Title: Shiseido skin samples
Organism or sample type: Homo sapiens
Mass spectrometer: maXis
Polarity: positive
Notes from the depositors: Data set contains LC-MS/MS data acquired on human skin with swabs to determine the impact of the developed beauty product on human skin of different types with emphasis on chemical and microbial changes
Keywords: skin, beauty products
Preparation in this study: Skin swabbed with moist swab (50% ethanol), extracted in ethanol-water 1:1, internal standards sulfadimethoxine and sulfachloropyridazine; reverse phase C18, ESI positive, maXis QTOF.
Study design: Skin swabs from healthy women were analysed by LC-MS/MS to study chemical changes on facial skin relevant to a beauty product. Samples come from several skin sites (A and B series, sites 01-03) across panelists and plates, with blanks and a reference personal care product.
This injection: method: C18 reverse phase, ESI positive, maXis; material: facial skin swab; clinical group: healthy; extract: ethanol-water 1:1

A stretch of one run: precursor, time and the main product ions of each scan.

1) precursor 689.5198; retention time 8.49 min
masses = np.array([687.502, 687.413, 686.784, 658.475, 655.213, 652.692, 582.713, 564.788, 552.455, 532.281, 522.392, 513.002, 482.784, 421.293, 420.938, 407.289, 386.891, 383.263, 335.287, 251.170, 175.130, 171.102])
heights = np.array([999, 202, 411, 202, 283, 213, 173, 301, 286, 206, 143, 364, 202, 246, 147, 353, 323, 374, 268, 187, 154, 419])

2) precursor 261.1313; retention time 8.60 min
masses = np.array([261.132, 242.848, 207.025, 109.076])
heights = np.array([999, 28, 15, 25])

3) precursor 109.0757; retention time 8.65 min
masses = np.array([109.077, 93.044])
heights = np.array([999, 190])

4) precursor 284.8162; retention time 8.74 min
masses = np.array([283.170, 241.199, 240.920, 235.875, 233.897, 231.881, 218.913, 148.935])
heights = np.array([133, 66, 999, 176, 80, 37, 109, 100])

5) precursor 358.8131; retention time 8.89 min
masses = np.array([357.302, 357.232, 357.007, 356.963, 356.787, 355.966, 353.379, 342.868, 340.849, 338.913, 338.872, 320.858, 208.910, 190.903, 172.156, 171.221, 127.098])
heights = np.array([215, 358, 211, 143, 80, 44, 159, 275, 271, 322, 999, 251, 163, 259, 76, 72, 299])

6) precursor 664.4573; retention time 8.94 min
masses = np.array([664.448, 643.620, 631.738, 618.734, 607.383, 553.331, 552.330, 551.338, 497.329, 497.271, 496.270, 495.270, 471.320, 461.805, 440.205, 439.206, 413.263, 395.398, 383.153, 355.996, 328.086, 123.094])
heights = np.array([352, 291, 293, 186, 189, 237, 265, 283, 234, 173, 497, 999, 194, 204, 204, 309, 166, 191, 584, 227, 194, 265])

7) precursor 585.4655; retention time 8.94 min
masses = np.array([585.473, 583.447, 548.831, 538.775, 524.727, 520.786, 505.248, 504.784, 503.754, 490.811, 480.783, 472.810, 462.732, 461.827, 422.796, 404.809, 392.884, 379.281, 365.820, 340.778, 249.111, 248.867])
heights = np.array([999, 144, 92, 85, 72, 38, 134, 44, 55, 115, 119, 112, 62, 70, 85, 127, 100, 77, 137, 70, 152, 135])

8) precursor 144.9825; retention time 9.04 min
masses = np.array([144.981, 133.962, 132.968, 127.043, 121.969, 103.959])
heights = np.array([525, 113, 112, 40, 999, 263])

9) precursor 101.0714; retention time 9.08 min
masses = np.array([101.073, 100.075])
heights = np.array([999, 278])

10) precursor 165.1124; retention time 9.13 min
masses = np.array([143.977, 125.082, 124.087, 107.969])
heights = np.array([217, 464, 999, 364])

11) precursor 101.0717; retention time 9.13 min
masses = np.array([101.107, 101.071, 100.087])
heights = np.array([76, 999, 116])

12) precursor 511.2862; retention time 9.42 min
masses = np.array([511.290, 470.389, 466.830, 440.950, 436.869, 422.833, 422.471, 416.884, 416.820, 410.804, 394.896, 352.830, 342.773, 340.129, 310.921, 308.909, 284.850, 262.876, 250.221, 175.957, 160.952, 142.938])
heights = np.array([232, 127, 70, 125, 101, 52, 96, 65, 90, 65, 56, 101, 111, 61, 46, 85, 80, 94, 70, 77, 142, 999])

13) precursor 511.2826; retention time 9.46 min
masses = np.array([511.281, 482.860, 471.540, 469.378, 462.816, 442.777, 422.809, 338.851, 280.879, 232.125, 162.950, 160.951, 142.967, 142.938, 140.972])
heights = np.array([256, 84, 41, 61, 43, 84, 47, 72, 61, 123, 68, 284, 140, 999, 99])

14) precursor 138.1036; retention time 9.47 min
masses = np.array([138.103, 137.106, 137.072])
heights = np.array([603, 999, 413])

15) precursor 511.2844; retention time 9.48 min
masses = np.array([470.384, 462.888, 462.810, 446.756, 420.832, 360.848, 343.067, 342.817, 341.865, 308.154, 300.890, 273.972, 242.976, 235.068, 160.946, 158.964, 144.938, 142.938])
heights = np.array([75, 42, 53, 53, 56, 82, 80, 84, 46, 52, 91, 36, 105, 55, 159, 90, 79, 999])

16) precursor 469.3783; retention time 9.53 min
masses = np.array([469.376, 467.392, 467.362, 422.784, 420.810, 378.826, 352.839, 345.250, 330.862, 309.968, 302.801, 287.173, 279.178, 265.254, 189.047])
heights = np.array([999, 69, 102, 86, 60, 92, 169, 107, 84, 27, 80, 64, 27, 109, 186])

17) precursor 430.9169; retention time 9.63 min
masses = np.array([429.288, 429.258, 415.257, 386.886, 386.097, 373.874, 368.869, 364.933, 362.927, 339.219, 304.855, 300.888, 294.948, 255.725, 227.954, 226.951, 226.919, 158.961, 122.152, 100.915, 90.972])
heights = np.array([79, 59, 143, 231, 27, 55, 220, 103, 120, 138, 77, 55, 205, 29, 117, 999, 138, 160, 29, 72, 131])

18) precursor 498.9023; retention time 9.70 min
masses = np.array([497.317, 472.763, 436.851, 390.861, 336.144, 322.864, 316.854, 305.155, 294.940, 226.950, 158.965, 90.975])
heights = np.array([258, 196, 193, 313, 140, 199, 339, 297, 168, 999, 227, 160])

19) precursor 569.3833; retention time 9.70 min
masses = np.array([550.750, 526.817, 525.950, 524.946, 524.808, 504.856, 498.905, 458.854, 438.778, 420.815, 390.855, 382.824, 362.930, 362.856, 344.843, 340.883, 322.867, 312.906, 302.883, 300.885, 226.951, 131.108])
heights = np.array([340, 720, 285, 474, 402, 642, 156, 380, 251, 352, 581, 346, 285, 273, 374, 273, 999, 748, 513, 575, 732, 497])

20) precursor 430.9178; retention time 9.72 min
masses = np.array([429.303, 429.279, 429.204, 428.395, 428.307, 362.974, 324.878, 300.886, 266.087, 226.952, 158.966, 148.109])
heights = np.array([232, 118, 131, 101, 82, 126, 200, 292, 31, 999, 300, 31])

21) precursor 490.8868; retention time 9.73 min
masses = np.array([447.799, 428.830, 416.878, 400.876, 398.879, 360.833, 324.905, 308.907, 307.975, 285.136, 277.208, 262.899, 247.887, 242.917, 240.918, 227.957, 226.972, 222.906, 220.173, 205.961, 198.858, 91.029])
heights = np.array([291, 341, 356, 296, 351, 472, 497, 432, 432, 462, 417, 457, 397, 341, 316, 427, 482, 999, 417, 291, 336, 381])

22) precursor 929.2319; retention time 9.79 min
masses = np.array([927.384, 926.660, 925.299, 895.114, 885.689, 874.597, 861.584, 793.112, 791.043, 685.501, 473.242, 431.079, 415.002, 371.185, 356.069, 323.234, 310.292, 309.297, 298.082, 285.977, 282.048, 273.185])
heights = np.array([786, 546, 935, 999, 659, 553, 524, 546, 786, 631, 482, 574, 510, 595, 765, 723, 496, 723, 489, 461, 475, 553])

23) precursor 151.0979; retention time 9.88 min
masses = np.array([151.094, 110.071])
heights = np.array([999, 82])

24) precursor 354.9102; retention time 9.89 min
masses = np.array([352.997, 338.872, 333.982, 320.873, 319.062, 308.921, 248.964, 240.921, 226.992, 226.956, 223.906, 222.909, 218.943, 218.919, 200.921, 158.959, 90.974, 80.946])
heights = np.array([301, 172, 331, 228, 431, 314, 469, 883, 551, 594, 228, 999, 47, 60, 362, 271, 616, 103])

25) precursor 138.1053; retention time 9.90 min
masses = np.array([138.102, 120.084, 111.044, 97.074])
heights = np.array([999, 130, 154, 229])

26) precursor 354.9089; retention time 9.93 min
masses = np.array([345.962, 339.877, 338.865, 338.826, 320.857, 308.904, 300.147, 279.727, 278.915, 242.925, 240.919, 222.908, 217.097, 216.921, 200.916, 126.931])
heights = np.array([59, 174, 999, 265, 406, 419, 305, 124, 377, 269, 750, 170, 295, 295, 226, 59])

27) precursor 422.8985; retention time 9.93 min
masses = np.array([384.115, 376.901, 360.854, 358.836, 349.897, 348.882, 342.992, 342.846, 338.870, 330.884, 326.920, 320.857, 308.909, 285.059, 280.915, 262.909, 244.889, 240.915, 226.942, 222.905, 216.921])
heights = np.array([82, 565, 434, 115, 132, 156, 204, 209, 230, 219, 124, 226, 960, 104, 106, 143, 252, 999, 169, 467, 130])

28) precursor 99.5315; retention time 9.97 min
masses = np.array([97.029, 89.023, 88.023, 88.003, 79.018])
heights = np.array([758, 24, 999, 24, 392])

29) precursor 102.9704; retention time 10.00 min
masses = np.array([102.970, 100.033, 97.028, 91.028, 90.020, 88.023, 84.985, 84.960, 79.018])
heights = np.array([104, 25, 68, 35, 80, 279, 24, 999, 160])

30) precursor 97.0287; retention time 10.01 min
masses = np.array([97.286, 97.078, 97.008])
heights = np.array([66, 152, 999])
